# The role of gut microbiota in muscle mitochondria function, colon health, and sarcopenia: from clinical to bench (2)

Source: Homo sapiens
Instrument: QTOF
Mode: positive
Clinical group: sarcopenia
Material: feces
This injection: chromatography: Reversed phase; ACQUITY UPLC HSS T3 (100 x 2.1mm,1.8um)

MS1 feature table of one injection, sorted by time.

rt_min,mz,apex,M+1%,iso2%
10.19,425.341,3.3e2,-,-
10.19,229.141,2.9e2,-,-
10.20,380.337,9.8e2,24,-
10.20,107.967,5.7e2,-,-
10.20,336.312,4.2e2,-,-
10.21,443.351,1.3e3,26,-
10.21,341.265,4.6e2,-,-
10.21,305.245,4.3e2,-,-
10.21,363.310,2.7e2,-,-
10.22,461.362,9.2e2,-,-
10.25,401.268,3.7e2,-,-
10.25,469.340,3.6e2,-,-
10.25,297.242,3.6e2,-,-
10.25,557.293,3.0e2,-,-
10.27,574.318,6.5e2,42,-
10.27,579.275,6.0e2,-,-
10.27,475.347,5.1e2,-,-
10.27,643.396,4.4e2,-,-
10.27,463.340,3.0e2,-,-
10.28,305.284,6.9e2,-,-
10.28,287.274,3.7e2,-,-
10.28,81.070,3.1e2,-,-
10.28,501.390,3.1e2,-,-
10.28,341.305,1.5e3,31,-
10.28,529.348,3.2e2,-,-
10.28,499.339,2.7e2,-,-
10.30,559.396,9.2e2,35,-
10.30,495.344,7.5e2,-,-
10.30,519.403,6.7e2,-,-
10.30,372.310,3.8e2,-,-
10.30,457.328,3.2e2,-,-
10.30,597.447,3.2e2,-,-
10.31,399.250,5.6e2,-,-
10.33,228.129,4.8e2,-,-
10.33,337.273,3.2e2,-,-
10.33,431.351,5.1e2,-,-
10.33,469.331,3.0e2,-,-
10.34,277.252,1.8e3,-,-
10.34,377.266,1.2e3,-,-
10.34,280.263,5.7e2,-,-
10.35,441.297,1.7e3,27,-
10.35,463.302,6.0e2,-,-
10.35,436.342,5.2e2,-,-
10.36,427.355,3.6e2,-,-
10.36,385.291,3.4e2,-,-
10.38,421.292,7.8e2,-,-
10.38,416.336,4.6e2,-,-
10.38,458.348,5.5e2,-,-
10.39,404.292,1.8e3,27,-
10.39,403.284,1.4e3,-,-
10.39,300.290,8.2e2,-,-
10.39,426.274,7.0e2,-,-
10.39,459.346,4.9e2,-,-
10.40,539.389,3.5e2,-,-
10.43,525.340,4.6e2,-,-
10.43,499.339,3.1e2,-,-
10.43,538.386,1.3e3,-,-
10.43,531.365,1.2e3,30,-
10.44,539.265,6.8e2,-,-
10.44,303.268,4.8e2,-,-
10.44,631.452,3.6e2,-,-
10.46,600.416,4.5e2,-,-
10.46,435.271,3.0e2,-,-
10.47,479.313,3.3e2,-,-
10.47,461.362,3.3e2,-,-
10.47,561.408,2.9e2,-,-
10.48,537.249,1.3e3,29,-
10.48,455.313,3.8e2,-,-
10.48,519.403,3.6e2,-,-
10.48,428.301,7.5e2,-,-
10.48,433.256,7.2e2,-,-
10.50,533.380,6.1e2,-,-
10.50,397.379,5.3e2,-,-
10.52,381.300,5.4e2,-,-
10.52,433.331,3.8e2,-,-
10.53,618.427,1.6e3,-,-
10.53,185.115,1.1e3,-,-
10.53,746.560,4.4e2,-,-
10.53,227.126,1.8e3,-,-
10.53,107.967,4.4e2,-,-
10.53,463.301,3.7e2,-,-
10.53,457.294,3.6e2,-,-
10.53,429.331,3.5e2,-,-
10.53,631.453,3.5e2,-,-
10.53,403.282,2.7e2,-,-
10.54,480.368,5.4e2,-,-
10.54,357.279,4.3e2,-,-
10.54,481.369,3.3e2,-,-
10.55,702.534,9.4e2,39,-
10.55,377.267,5.9e2,-,-
10.55,561.409,3.1e2,-,-
10.56,399.250,8.6e2,-,-
10.56,663.460,4.6e2,-,-
10.56,427.304,2.9e2,-,-
10.57,295.263,1.0e3,-,-
10.57,575.465,3.7e2,-,-
10.57,557.450,3.4e2,-,-
10.57,313.274,1.0e3,-,-
10.58,403.237,4.1e2,-,-
10.58,521.418,3.9e2,-,-
10.59,374.303,8.2e2,-,-
10.59,479.276,3.5e2,-,-
10.60,352.321,1.1e3,29,-
10.61,637.406,4.5e2,-,-
10.61,597.448,4.1e2,-,-
10.61,388.307,3.0e2,-,-
10.61,158.964,2.9e2,-,-
10.62,615.486,9.1e2,-,-
10.62,529.889,4.4e2,-,-
10.62,107.967,4.2e2,-,-
10.64,619.434,1.5e3,21,-
10.64,403.282,3.7e2,-,-
10.65,326.305,5.8e2,-,-
10.65,584.422,3.5e2,-,-
10.66,617.417,3.4e2,-,-
10.66,205.143,3.4e2,-,-
10.67,283.175,4.4e2,-,-
10.67,528.437,2.6e2,-,-
10.67,575.412,8.3e2,-,-
10.67,293.248,3.7e2,-,-
10.68,393.261,8.1e2,-,-
10.68,239.149,4.7e2,-,-
10.68,479.276,4.1e2,-,-
10.68,441.301,3.2e2,-,-
10.69,353.268,5.8e2,-,-
10.70,531.386,1.3e3,-,-
10.70,602.432,6.3e2,-,-
10.70,377.326,5.2e2,-,-
10.71,399.308,1.4e3,26,-
10.71,560.368,1.1e3,31,-
10.71,439.382,9.3e2,-,-
10.71,350.326,5.0e2,-,-
10.72,151.096,5.0e2,-,-
10.72,355.281,3.9e2,-,-
10.73,483.408,1.3e3,-,-
10.73,488.363,6.0e2,-,-
10.73,195.122,4.8e2,-,-
10.76,461.361,3.1e2,-,-
10.77,779.541,8.5e2,41,-
10.77,367.284,7.2e2,-,-
10.77,660.292,5.5e2,-,-
10.78,389.266,4.2e2,-,-
10.79,409.379,1.4e3,26,-
10.80,620.300,3.4e2,-,-
10.82,319.263,1.2e3,27,-
10.83,299.294,4.8e2,-,-
10.84,417.240,9.1e2,-,-
10.84,433.375,4.9e2,-,-
10.84,219.210,3.0e2,-,-
10.85,361.274,1.0e3,-,-
10.85,385.291,2.8e2,-,-
10.87,419.360,8.9e2,-,-
10.88,599.408,1.7e3,-,-
10.88,397.379,8.3e2,-,-
10.88,435.289,5.9e2,-,-
10.88,158.964,3.1e2,-,-
10.89,615.404,4.0e2,-,-
10.90,415.355,3.7e2,-,-
10.91,185.115,6.0e2,-,-
10.91,87.044,4.7e2,-,-
10.92,227.126,9.6e2,-,-
10.92,618.427,5.1e2,-,-
10.92,615.485,3.0e2,-,-
10.92,548.298,5.1e2,-,-
10.92,424.363,3.4e2,-,-
10.92,660.291,3.1e2,-,-
10.92,459.345,2.6e2,-,-
10.93,531.273,1.1e3,-,-
10.93,107.966,2.6e2,-,-
10.94,339.289,1.1e3,-,-
10.94,377.266,3.3e2,-,-
10.94,663.454,2.7e2,-,-
10.96,445.368,3.3e2,-,-
10.97,449.409,7.1e2,-,-
10.97,297.279,3.7e2,-,-
10.97,654.331,9.5e2,-,-
10.97,471.391,4.0e2,-,-
10.97,429.333,3.7e2,-,-
10.98,411.393,4.8e2,-,-
10.98,557.453,2.9e2,-,-
10.99,419.277,5.5e2,-,-
11.00,575.466,6.3e2,-,-
11.00,279.232,3.9e2,-,-
11.01,597.447,4.2e2,-,-
11.03,679.417,8.5e2,-,-
11.03,435.289,6.2e2,-,-
11.03,615.402,4.1e2,-,-
11.04,282.279,1.6e3,-,-
11.04,599.408,1.3e3,-,-
11.04,616.410,3.1e2,-,-
11.07,305.284,1.3e3,-,-
11.07,365.305,8.0e2,-,-
11.07,567.295,4.1e2,-,-
11.10,633.455,3.6e2,-,-
11.11,535.302,4.9e2,-,-
11.11,513.319,3.8e2,-,-
11.11,499.338,3.3e2,-,-
11.11,716.550,2.7e2,-,-
11.12,394.295,9.8e2,-,-
11.12,469.293,3.0e2,-,-
